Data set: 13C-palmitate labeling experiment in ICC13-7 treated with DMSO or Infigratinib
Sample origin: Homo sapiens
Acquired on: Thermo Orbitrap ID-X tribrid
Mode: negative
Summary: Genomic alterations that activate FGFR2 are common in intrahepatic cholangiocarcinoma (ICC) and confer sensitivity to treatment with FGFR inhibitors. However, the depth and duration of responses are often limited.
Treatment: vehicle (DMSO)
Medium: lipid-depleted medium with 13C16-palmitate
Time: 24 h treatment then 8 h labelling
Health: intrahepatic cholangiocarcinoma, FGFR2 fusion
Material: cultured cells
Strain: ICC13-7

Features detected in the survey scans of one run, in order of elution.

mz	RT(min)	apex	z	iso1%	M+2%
182.013	3.99	6.2e5	-	-	-
178.051	3.99	3.3e5	1	10	-
115.004	3.99	2.5e5	-	-	-
141.924	3.99	1.3e5	-	-	-
110.976	3.99	1.3e5	1	3	-
127.076	4.02	1.7e5	-	-	-
101.061	4.02	1.2e5	-	-	-
116.928	4.03	1.1e6	-	-	-
194.906	4.03	1.8e5	-	-	-
110.976	4.06	4.2e5	1	1	1
115.076	4.06	3.5e5	-	-	-
115.004	4.06	2.6e5	-	-	-
141.924	4.06	1.9e5	-	-	-
103.040	4.06	1.7e5	-	-	-
289.102	4.06	1.7e5	-	-	-
100.986	4.06	1.1e5	-	-	-
129.056	4.06	9.2e4	-	-	-
213.078	4.06	8.5e4	-	-	-
172.062	4.06	8.1e4	1	11	-
115.040	4.07	6.3e5	-	-	-
117.929	4.07	3.0e5	-	-	-
119.071	4.07	2.3e5	-	-	-
115.004	4.07	2.1e5	-	-	-
147.066	4.07	1.2e5	-	-	-
182.013	4.11	1.5e5	-	-	-
145.051	4.11	7.7e4	-	-	-
87.045	4.13	3.9e5	-	-	-
193.054	4.13	1.1e5	1	10	-
198.036	4.13	7.9e4	-	-	-
175.043	4.15	8.6e5	1	1	-
115.004	4.15	2.5e5	-	-	-
194.906	4.15	2.1e5	-	-	-
119.071	4.15	2.1e5	-	-	-
161.914	4.15	1.3e5	-	-	-
145.051	4.15	1.1e5	-	-	-
146.028	4.15	9.8e4	-	-	-
121.029	4.17	9.9e5	1	6	-
85.030	4.17	2.8e5	-	-	-
87.009	4.17	2.8e5	-	-	-
281.099	4.17	1.8e5	-	-	-
204.070	4.17	9.9e4	-	-	-
141.924	4.19	1.5e5	-	-	-
176.043	4.19	1.1e5	-	-	-
134.895	4.21	4.0e5	-	-	-
103.040	4.21	1.7e5	-	-	-
182.013	4.21	1.4e5	-	-	-
146.028	4.21	1.4e5	-	-	-
180.058	4.21	9.3e4	-	-	-
115.040	4.22	4.3e5	-	-	-
178.051	4.22	2.4e5	-	-	-
127.076	4.25	2.2e5	1	9	-
234.081	4.25	2.2e5	1	13	5
141.924	4.25	2.0e5	-	-	-
194.906	4.25	2.0e5	-	-	-
236.087	4.25	1.4e5	-	-	-
213.078	4.25	8.9e4	-	-	-
116.929	4.26	1.1e6	-	-	-
115.040	4.26	8.4e5	-	-	-
76.970	4.29	1.4e6	-	-	-
87.045	4.29	3.4e5	-	-	-
134.047	4.29	3.1e5	-	-	-
117.929	4.29	2.8e5	-	-	-
147.066	4.29	1.4e5	-	-	-
99.926	4.29	1.1e5	-	-	-
176.039	4.29	7.5e4	-	-	-
180.058	4.29	7.4e4	-	-	-
115.040	4.30	6.6e5	-	-	-
126.905	4.30	1.2e5	-	-	-
188.093	4.30	7.8e4	-	-	-
127.076	4.32	1.8e5	-	-	-
143.108	4.32	8.0e4	-	-	-
141.924	4.34	1.9e5	-	-	-
176.043	4.34	1.2e5	-	-	-
134.047	4.36	4.8e5	-	-	-
194.906	4.36	1.9e5	-	-	-
89.024	4.36	1.1e5	-	-	-
188.093	4.36	9.3e4	1	10	-
115.040	4.38	1.4e6	-	-	-
115.004	4.38	2.1e5	-	-	-
190.054	4.38	1.5e5	1	7	-
193.054	4.38	1.2e5	-	-	-
85.030	4.40	3.6e5	-	-	-
146.966	4.40	7.4e4	-	-	-
175.043	4.41	1.4e6	1	11	-
116.929	4.41	1.4e6	-	-	-
115.040	4.41	1.3e6	-	-	-
134.895	4.41	3.1e5	-	-	-
121.029	4.41	3.1e5	-	-	-
115.040	4.44	1.5e6	-	-	-
147.066	4.44	9.1e4	-	-	-
121.029	4.45	3.3e5	-	-	-
186.114	4.45	1.2e5	1	9	4
127.076	4.45	1.2e5	-	-	-
193.054	4.45	1.1e5	-	-	-
212.075	4.47	8.0e5	-	-	-
194.906	4.47	1.8e5	-	-	-
123.989	4.47	1.1e5	-	-	-
146.966	4.47	1.0e5	-	-	-
134.047	4.49	6.6e5	1	6	-
103.040	4.51	2.8e5	-	-	-
141.924	4.51	2.0e5	-	-	-
176.043	4.51	1.2e5	-	-	-
296.082	4.51	8.1e4	-	-	-
193.054	4.53	1.3e5	-	-	-
166.018	4.53	1.2e5	-	-	-
89.024	4.55	1.9e5	-	-	-
175.043	4.56	1.6e6	1	11	-
161.914	4.56	2.5e5	-	-	-
103.040	4.56	1.7e5	-	-	-
134.047	4.59	5.4e5	-	-	-
194.906	4.59	1.7e5	-	-	-
127.076	4.59	8.8e4	-	-	-
121.029	4.60	2.8e5	-	-	-
100.986	4.60	7.7e4	-	-	-
94.981	4.62	1.0e5	-	-	-
194.906	4.64	1.5e5	-	-	-
117.929	4.64	1.4e5	-	-	-
115.041	4.64	7.7e4	-	-	-
161.914	4.66	3.2e5	-	-	-
134.895	4.66	2.8e5	-	-	-
176.043	4.66	1.3e5	-	-	-
146.966	4.66	1.2e5	-	-	-
274.060	4.66	8.7e4	-	-	-
100.986	4.67	8.5e4	-	-	-
76.970	4.70	1.4e6	-	-	-
87.009	4.70	1.1e6	-	-	-
89.024	4.70	2.5e5	-	-	-
213.078	4.70	8.2e4	-	-	-
175.043	4.71	1.6e6	1	6	-
115.040	4.71	1.5e6	1	0	-
73.030	4.74	3.2e5	1	4	-
161.914	4.74	2.7e5	1	1	-
146.966	4.74	1.1e5	-	-	-
116.928	4.75	1.3e6	-	-	-
121.029	4.75	2.2e5	-	-	-
134.895	4.77	3.5e5	-	-	-
193.054	4.79	1.4e5	-	-	-
194.906	4.81	2.1e5	-	-	-
213.078	4.81	8.0e4	-	-	-
122.976	4.81	7.4e4	-	-	-
116.928	4.82	1.5e6	-	-	-
129.019	4.82	7.3e4	-	-	-
115.040	4.86	1.4e6	-	-	-
193.054	4.86	1.6e5	-	-	-
145.051	4.86	9.1e4	-	-	-
76.970	4.89	1.6e6	-	-	-
87.009	4.89	8.1e5	-	-	-
73.030	4.89	4.3e5	-	-	-
115.040	4.90	1.2e6	-	-	-
117.929	4.90	1.7e5	-	-	-
135.945	4.90	7.4e4	-	-	-
115.040	4.94	1.6e6	-	-	-
115.004	4.94	2.8e5	-	-	-
121.029	4.94	2.1e5	-	-	-
194.906	4.94	2.0e5	-	-	-
193.054	4.94	1.4e5	-	-	-
147.066	4.94	1.0e5	-	-	-
129.019	4.94	9.0e4	-	-	-
115.040	4.97	1.3e6	-	-	-
130.051	4.97	9.0e4	1	6	-
212.075	5.00	9.7e5	1	10	-
87.009	5.00	5.9e5	-	-	-
117.929	5.00	2.8e5	-	-	-
115.040	5.01	1.5e6	-	-	-
134.895	5.01	3.3e5	-	-	-
115.040	5.03	1.4e6	-	-	-
122.976	5.03	1.3e5	-	-	-
147.066	5.03	1.2e5	-	-	-
87.045	5.03	1.1e5	-	-	-
157.051	5.03	7.8e4	-	-	-
115.040	5.05	1.3e6	-	-	-
145.051	5.05	1.2e5	-	-	-
311.169	5.07	6.7e5	1	15	-
207.069	5.07	5.9e5	-	-	-
103.040	5.07	3.9e5	-	-	-
117.929	5.07	3.5e5	1	8	-
297.153	5.07	3.2e5	1	20	-
115.004	5.07	3.0e5	-	-	-
194.906	5.07	2.9e5	-	-	-
325.184	5.07	2.7e5	1	19	6
176.043	5.07	1.7e5	-	-	-
129.019	5.07	1.1e5	-	-	-
115.040	5.08	1.5e6	-	-	-
111.020	5.08	2.8e5	-	-	-
141.924	5.08	2.4e5	-	-	-
193.054	5.08	1.8e5	-	-	-
145.051	5.08	1.1e5	-	-	-
112.986	5.08	8.2e4	-	-	-
89.024	5.11	1.2e6	-	-	-
130.051	5.11	1.1e5	-	-	-
96.977	5.11	1.0e5	-	-	-
103.040	5.12	4.2e5	-	-	-
117.929	5.12	1.9e5	1	14	-
233.046	5.14	1.2e5	-	-	-
81.046	5.14	8.2e4	-	-	-
115.040	5.16	1.1e6	-	-	-
103.040	5.16	3.1e5	-	-	-
115.040	5.18	1.3e6	-	-	-
111.020	5.18	3.2e5	-	-	-
131.071	5.18	2.8e5	1	6	-
